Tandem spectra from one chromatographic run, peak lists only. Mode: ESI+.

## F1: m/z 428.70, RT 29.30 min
* 358.35,100
* 428.71,13
* 372.42,11
* 387.77,5
* 340.74,5

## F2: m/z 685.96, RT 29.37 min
* 429.79,100
* 430.73,79
* 428.75,68
* 360.47,25
* 358.38,24
* 685.88,14
* 354.80,12
* 684.22,10
* 355.78,9
* 356.95,8
* 444.85,6
* 359.46,6
* 373.61,5
* 447.54,4
* 238.57,4

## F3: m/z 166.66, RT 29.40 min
* 166.83,100
* 148.85,40
* 138.80,8
* 148.10,6
* 104.85,6
* 163.01,5
* 120.69,4
* 130.83,4
* 106.23,3
* 122.81,3
* 119.90,3
* 108.68,2
* 134.63,2
* 124.78,2

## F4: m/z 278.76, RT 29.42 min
* 204.58,100
* 278.88,40
* 166.67,37
* 148.79,21
* 203.70,13
* 260.67,11
* 150.55,7
* 165.63,7
* 259.71,7
* 242.67,6
* 172.57,6
* 179.92,4
* 129.54,4
* 121.81,4

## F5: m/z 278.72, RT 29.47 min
* 204.55,100
* 148.69,57
* 166.65,48
* 278.82,40
* 249.29,20
* 259.65,18
* 260.66,15
* 242.83,13
* 203.93,12
* 222.86,8
* 162.29,8
* 100.73,8
* 167.88,7
* 184.72,7
* 236.94,6
* 231.57,6
* 182.34,6
* 152.82,5
* 209.60,5

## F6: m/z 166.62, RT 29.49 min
* 166.84,100
* 148.73,70
* 138.81,19
* 110.92,10
* 104.76,8
* 149.69,7
* 120.77,7
* 106.61,5
* 122.80,5
* 134.80,4
* 108.94,3
* 83.89,3
* 118.03,3

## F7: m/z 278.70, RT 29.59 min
* 204.75,100
* 204.14,67
* 148.73,51
* 259.79,50
* 166.41,33
* 122.98,19
* 260.66,17
* 218.89,13
* 121.91,12
* 188.76,11
* 202.96,9
* 250.52,8
* 151.14,7
* 279.07,7
* 265.74,6
* 135.96,5
* 140.72,5
* 249.55,4
* 246.55,4
* 163.91,4

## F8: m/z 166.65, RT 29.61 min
* 166.85,100
* 148.90,82
* 148.25,12
* 108.70,10
* 130.95,8
* 106.81,7
* 124.48,7
* 138.87,6
* 122.79,3

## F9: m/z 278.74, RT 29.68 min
* 204.58,100
* 166.67,72
* 278.88,47
* 148.86,26
* 260.61,13
* 188.85,11
* 259.80,11
* 218.55,10
* 166.01,8
* 249.81,8
* 250.87,6
* 234.72,6
* 266.82,6
* 134.95,5
* 90.56,5
* 157.82,5

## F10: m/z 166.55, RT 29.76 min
* 166.83,100
* 148.66,62
* 138.71,16
* 104.69,14
* 112.89,6
* 120.77,6
* 137.90,6
* 96.78,5
* 120.02,5
* 124.62,4
* 130.79,3
* 106.84,3

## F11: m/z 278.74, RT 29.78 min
* 204.65,100
* 166.45,61
* 148.69,44
* 278.82,36
* 203.93,33
* 261.09,33
* 260.36,31
* 196.51,10
* 224.64,8
* 218.72,7
* 261.75,5

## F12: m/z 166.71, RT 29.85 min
* 166.81,100
* 148.81,54
* 104.75,14
* 138.92,11
* 124.82,7
* 106.88,5
* 123.60,4
* 108.70,4
* 92.12,3
* 103.96,2
* 122.80,2
* 107.71,2

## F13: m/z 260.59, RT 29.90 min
* 260.86,100
* 242.76,18
* 241.97,10
* 232.90,6
* 243.86,4
* 135.84,3
* 228.76,3
* 196.83,3
* 186.72,2
* 231.83,2
* 104.54,2
* 73.63,2
* 180.64,2
* 205.35,2
* 172.71,1
* 170.05,1
* 176.36,1
* 195.83,1
* 240.95,1
* 214.84,1
* 227.92,1

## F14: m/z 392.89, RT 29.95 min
* 279.69,100
* 148.87,70
* 278.82,64
* 261.41,54
* 149.83,53
* 260.37,36
* 166.60,36
* 167.67,23
* 280.62,11
* 258.87,9
* 112.35,6
* 150.92,6
* 278.18,5
* 165.84,5

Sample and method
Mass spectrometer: LCQ Advantage
Run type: medium control
Treatment: taurolithocholic acid (TLCA)
Dataset: Biofilm inhibitor taurolithocholic acid alters colony morphology, specialized metabolism, and virulence of Pseudomonas aeruginosa
Tags: Bile acids, biofilms, taurolithocholic acid
